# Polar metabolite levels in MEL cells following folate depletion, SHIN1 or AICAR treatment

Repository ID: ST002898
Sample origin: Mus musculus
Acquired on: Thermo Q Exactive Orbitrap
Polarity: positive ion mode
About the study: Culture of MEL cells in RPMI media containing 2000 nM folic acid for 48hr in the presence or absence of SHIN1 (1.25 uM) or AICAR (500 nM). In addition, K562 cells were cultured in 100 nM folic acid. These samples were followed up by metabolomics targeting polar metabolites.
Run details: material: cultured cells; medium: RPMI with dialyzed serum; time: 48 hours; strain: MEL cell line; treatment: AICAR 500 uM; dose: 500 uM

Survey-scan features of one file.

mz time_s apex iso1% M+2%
261.061 197 7.7e5 - -
259.093 197 7.3e5 - -
549.191 197 6.7e5 - -
414.081 197 6.0e5 21 -
364.105 197 5.9e5 - -
190.071 197 5.1e5 - -
556.168 197 4.6e5 - -
469.184 197 4.5e5 8 -
385.161 197 3.7e5 - -
286.091 197 3.3e5 - -
248.237 197 3.3e5 - -
430.056 197 3.3e5 - -
532.076 197 3.2e5 - -
511.158 197 3.2e5 - -
540.209 197 2.9e5 - -
216.050 197 2.8e5 - -
359.126 197 2.7e5 - -
596.146 197 2.7e5 - -
548.195 197 2.6e5 - -
422.146 197 2.6e5 - -
257.077 197 2.5e5 - -
246.097 199 1.9e6 - -
143.082 199 1.8e6 - -
192.097 199 1.5e6 - -
299.105 199 5.5e5 - -
148.097 199 2.8e5 - -
384.157 200 2.0e6 - -
453.103 200 1.6e6 - -
428.157 200 1.4e6 16 -
508.165 200 1.2e6 8 -
216.087 200 1.1e6 - -
278.104 200 9.0e5 5 -
372.107 200 8.1e5 - -
173.056 200 8.1e5 - -
285.072 200 6.5e5 - -
318.099 200 6.3e5 - -
499.182 200 6.0e5 - -
398.147 200 5.8e5 - -
387.071 200 5.8e5 - -
408.114 200 5.1e5 - -
507.168 200 4.7e5 - -
383.161 200 4.6e5 - -
746.569 200 4.6e5 - -
395.183 200 4.4e5 - -
126.055 200 4.4e5 - -
542.153 200 4.3e5 - -
476.082 200 4.1e5 - -
249.108 200 3.5e5 - -
412.109 200 3.4e5 - -
427.161 200 3.1e5 - -
486.089 200 3.0e5 - -
437.158 200 3.0e5 - -
180.113 200 2.9e5 - -
484.147 200 2.9e5 - -
298.057 200 2.9e5 - -
475.085 200 2.8e5 - -
789.618 200 2.8e5 - -
410.147 200 2.6e5 - -
735.572 200 2.5e5 - -
450.153 200 2.4e5 - -
452.107 200 2.4e5 - -
155.045 202 4.8e5 - -
276.119 202 4.6e5 - -
339.108 202 3.7e5 - -
178.098 202 3.1e5 - -
141.085 202 2.8e5 - -
250.130 202 2.4e5 - -
194.084 203 5.3e5 - -
367.103 204 1.9e6 - -
340.105 204 1.6e6 10 -
271.064 204 1.6e6 - -
294.099 204 1.4e6 13 -
381.119 204 9.5e5 - -
215.017 204 6.5e5 - -
428.107 204 5.7e5 - -
293.103 204 4.6e5 - -
345.110 204 3.6e5 - -
345.060 204 3.4e5 - -
123.075 204 3.1e5 - -
100.076 204 2.8e5 - -
254.038 204 2.7e5 - -
266.114 204 2.7e5 - -
274.057 204 2.6e5 - -
251.125 204 2.4e5 - -
288.119 205 3.4e5 - -
185.056 206 1.6e6 - -
221.077 206 3.7e5 - -
195.088 206 3.5e5 - -
185.083 206 3.2e5 - -
165.014 206 2.9e5 - -
177.057 206 2.6e5 - -
340.141 206 7.1e5 19 -
353.160 206 6.9e5 - -
338.125 206 2.5e5 - -
412.126 206 2.4e5 - -
82.053 207 8.2e5 - -
98.048 207 8.1e5 - -
355.161 207 5.3e5 - -
233.114 207 5.1e5 - -
99.079 207 4.8e5 - -
326.109 207 4.5e5 - -
100.039 207 4.5e5 - -
367.152 207 4.4e5 - -
129.035 207 3.7e5 - -
100.063 207 3.5e5 - -
75.055 207 3.4e5 - -
104.090 207 3.3e5 - -
212.115 207 3.0e5 - -
171.088 207 3.0e5 - -
276.020 207 2.8e5 - -
261.146 207 2.6e5 - -
286.141 207 2.5e5 - -
124.092 209 6.1e5 - -
174.090 209 5.5e5 - -
147.079 209 4.2e5 - -
224.114 209 3.5e5 - -
200.093 209 3.2e5 - -
146.093 209 3.2e5 - -
274.141 209 3.1e5 - -
232.082 210 1.2e6 - -
588.139 210 1.1e6 - -
398.110 210 1.1e6 - -
203.067 210 1.1e6 - -
587.142 210 8.6e5 - -
330.084 210 8.2e5 - -
121.076 210 7.7e5 - -
236.998 210 7.2e5 - -
275.124 210 6.7e5 - -
208.082 210 6.4e5 - -
373.055 210 6.1e5 - -
345.136 210 5.2e5 - -
276.077 210 5.1e5 - -
396.130 210 5.1e5 - -
340.124 210 5.1e5 - -
347.054 210 5.1e5 - -
260.077 210 4.8e5 - -
211.119 210 4.7e5 - -
261.126 210 4.4e5 - -
147.077 210 4.3e5 - -
219.067 210 4.2e5 - -
334.077 210 4.1e5 - -
172.108 210 4.0e5 - -
234.135 210 4.0e5 - -
226.092 210 3.9e5 - -
283.093 210 3.8e5 - -
774.635 210 3.6e5 - -
746.569 210 3.5e5 - -
157.109 210 3.4e5 - -
397.114 210 2.8e5 - -
404.103 210 2.7e5 - -
289.141 210 2.4e5 - -
815.694 210 2.4e5 - -
339.144 210 2.4e5 - -
290.093 210 1.2e6 - -
482.172 210 3.4e5 - -
275.088 210 3.3e5 - -
219.098 212 1.4e6 - -
137.071 212 8.2e5 - -
249.078 212 6.8e5 - -
142.050 212 4.9e5 - -
193.078 212 4.8e5 - -
231.067 212 4.8e5 - -
152.048 212 4.6e5 - -
125.107 212 2.9e5 - -
262.130 212 2.6e5 - -
345.079 212 2.5e5 - -
267.050 212 1.4e6 - -
119.034 213 2.1e6 - -
365.113 213 1.6e6 17 -
380.136 213 1.6e6 7 -
501.170 213 1.3e6 19 -
435.055 213 1.0e6 - -
105.055 213 9.4e5 - -
255.034 213 9.0e5 - -
277.016 213 7.6e5 - -
190.035 213 6.8e5 - -
317.050 213 5.8e5 - -
189.059 213 5.3e5 - -
319.084 213 5.1e5 - -
172.024 213 5.0e5 - -
352.122 213 5.0e5 - -
421.162 213 4.9e5 - -
120.068 213 4.8e5 - -
434.058 213 4.5e5 - -
359.076 213 4.3e5 - -
379.140 213 3.9e5 - -
364.117 213 3.7e5 - -
315.130 213 3.6e5 - -
277.103 213 3.5e5 - -
311.104 213 3.4e5 - -
233.151 213 3.2e5 - -
463.137 213 3.1e5 - -
350.038 213 3.1e5 - -
512.159 213 3.1e5 - -
273.060 213 2.8e5 - -
289.066 213 2.8e5 - -
381.086 213 2.5e5 - -
252.972 213 2.5e5 - -
326.071 213 2.5e5 - -
124.091 214 3.5e5 - -
82.048 214 3.2e5 - -
129.122 214 2.9e5 - -
99.075 216 2.0e6 - -
94.053 216 7.7e5 - -
108.068 216 6.2e5 - -
99.079 216 6.0e5 - -
96.056 216 5.1e5 - -
99.068 216 3.9e5 - -
150.086 216 3.5e5 - -
115.050 216 3.0e5 - -
152.106 216 2.8e5 - -
168.086 217 5.4e5 - -
124.082 217 4.2e5 - -
382.152 217 2.4e5 - -
216.019 219 2.2e6 - -
353.125 219 1.4e6 - -
185.085 219 8.7e5 - -
355.124 219 8.1e5 - -
121.058 219 5.4e5 - -
202.071 219 5.0e5 - -
375.090 219 4.6e5 - -
734.568 219 4.5e5 - -
199.035 219 3.4e5 - -
91.717 219 3.2e5 - -
221.115 219 3.0e5 - -
414.168 219 2.7e5 - -
299.105 219 8.0e5 - -
371.126 219 4.7e5 - -
429.149 219 3.2e5 - -
318.082 220 1.3e6 - -
289.055 220 1.2e6 18 -
186.090 220 8.1e5 - -
214.071 220 7.7e5 - -
74.097 220 5.9e5 - -
280.103 220 4.8e5 - -
101.107 220 4.6e5 - -
369.043 220 4.4e5 - -
102.091 220 4.3e5 - -
305.142 220 4.2e5 - -
772.621 220 3.7e5 - -
759.572 220 3.6e5 - -
203.104 220 3.1e5 - -
109.040 220 3.0e5 - -
746.570 220 3.0e5 - -
158.129 220 2.9e5 - -
88.076 220 2.7e5 - -
525.138 220 2.7e5 - -
128.090 220 2.7e5 - -
718.574 220 2.5e5 - -
455.194 220 2.5e5 - -
157.109 220 2.5e5 - -
220.045 220 2.4e5 - -
319.114 220 1.6e6 - -
245.077 222 6.3e5 - -
774.636 222 3.5e5 - -
154.134 222 2.7e5 - -
173.104 222 2.4e5 - -
113.066 223 1.5e6 - -
364.088 223 1.3e6 - -
113.103 223 1.2e6 - -
347.061 223 1.1e6 - -
126.055 223 1.0e6 - -
232.155 223 9.4e5 - -
312.110 223 9.2e5 4 -
152.071 223 7.1e5 - -
257.094 223 5.4e5 - -
299.135 223 4.2e5 - -
157.078 223 3.6e5 - -
329.116 223 3.3e5 - -
294.119 223 2.9e5 - -
288.060 223 2.7e5 - -
265.141 223 2.4e5 - -
113.079 224 6.4e5 - -
172.072 224 5.1e5 - -
171.124 224 5.1e5 - -
245.027 224 4.2e5 - -
788.613 226 5.2e5 - -
180.077 226 3.6e5 - -
246.135 226 3.4e5 - -
286.141 226 3.2e5 - -
198.088 226 3.0e5 - -
130.061 226 3.0e5 - -
270.146 226 2.9e5 - -
316.152 226 2.9e5 - -
320.117 226 2.9e5 - -
365.091 226 2.8e5 - -
262.130 226 2.7e5 - -
302.136 226 2.6e5 - -
298.141 226 2.5e5 - -
154.061 226 2.4e5 - -
107.061 227 2.1e6 - -
161.082 227 2.0e6 - -
96.068 227 9.0e5 - -
85.040 227 6.2e5 - -
149.095 227 5.9e5 - -
176.106 229 2.0e6 - -
82.053 229 1.7e6 - -
97.064 229 1.3e6 - -
121.064 229 8.8e5 - -
164.101 229 3.7e5 - -
168.096 229 3.0e5 - -
127.050 230 2.0e6 - -
168.066 230 1.9e6 - -
119.082 230 1.8e6 - -
150.113 230 1.5e6 - -
262.092 230 1.2e6 - -
150.055 230 1.0e6 - -
231.098 230 9.3e5 - -
241.093 230 8.0e5 - -
338.342 230 6.4e5 - -
275.920 230 5.7e5 - -
303.082 230 5.5e5 - -
199.181 230 5.3e5 - -
273.921 230 4.6e5 - -
151.080 230 4.0e5 - -
121.040 230 3.6e5 - -
290.087 230 3.4e5 - -
128.107 230 3.0e5 - -
116.071 230 2.9e5 - -
276.196 230 2.7e5 - -
125.084 232 8.6e5 - -
153.090 232 3.0e5 - -
111.079 233 1.1e6 - -
131.034 234 1.6e6 - -
180.078 234 5.8e5 - -
212.115 234 4.1e5 - -
241.082 234 3.7e5 - -
172.080 234 3.4e5 - -
169.097 234 3.1e5 - -
214.109 234 2.6e5 - -
145.061 236 4.6e5 - -
221.104 236 3.8e5 - -
255.135 236 3.5e5 8 -
216.098 236 3.4e5 - -
139.062 236 3.0e5 - -
198.124 236 3.0e5 - -
252.145 236 2.8e5 - -
287.087 236 2.6e5 - -
759.572 236 2.4e5 - -
343.064 237 2.1e6 14 1
180.095 237 7.9e5 - -
186.076 237 5.4e5 - -
215.067 237 3.5e5 - -
774.636 237 2.7e5 - -
342.140 237 2.6e5 - -
338.108 238 2.0e6 12 2
310.113 239 1.9e6 13 -
180.079 239 1.0e6 - -
271.093 239 9.1e5 4 -
343.114 239 4.9e5 - -
159.077 239 4.7e5 - -
239.064 239 3.8e5 - -
733.558 239 3.8e5 - -
156.066 239 3.3e5 - -
225.087 239 3.3e5 - -
185.056 239 2.9e5 - -
317.098 239 2.8e5 - -
241.120 239 2.7e5 - -
158.129 239 2.7e5 - -
194.093 239 2.7e5 - -
332.096 239 2.6e5 - -
256.093 239 2.6e5 - -
338.125 239 2.5e5 - -
114.092 240 2.8e5 - -
260.151 240 2.4e5 - -
86.079 242 1.6e6 - -
144.077 242 1.0e6 - -
180.095 242 9.9e5 - -
194.140 242 8.7e5 - -
86.084 242 6.9e5 - -
99.068 242 3.2e5 - -
245.151 242 2.8e5 - -
180.152 242 2.4e5 - -
192.125 243 2.0e6 - -
204.125 243 1.1e6 - -
167.129 243 1.1e6 - -
99.092 243 1.0e6 - -
231.135 243 7.2e5 - -
180.124 243 6.3e5 - -
100.087 243 6.0e5 - -
150.066 243 5.4e5 - -
205.120 243 5.3e5 - -
128.107 243 2.9e5 - -
198.135 243 2.8e5 - -
207.136 243 2.5e5 - -
190.109 245 2.2e6 - -
217.120 245 2.0e6 - -
150.103 245 2.0e6 - -
138.066 245 1.9e6 - -
180.079 245 1.8e6 - -
164.093 245 1.8e6 - -
208.120 245 1.7e6 - -
145.097 245 1.6e6 - -
148.087 245 1.6e6 - -
176.093 245 1.5e6 - -
177.114 245 1.5e6 - -
123.067 245 1.4e6 - -
284.060 245 1.4e6 - -
87.055 245 1.3e6 - -
249.072 245 1.3e6 - -
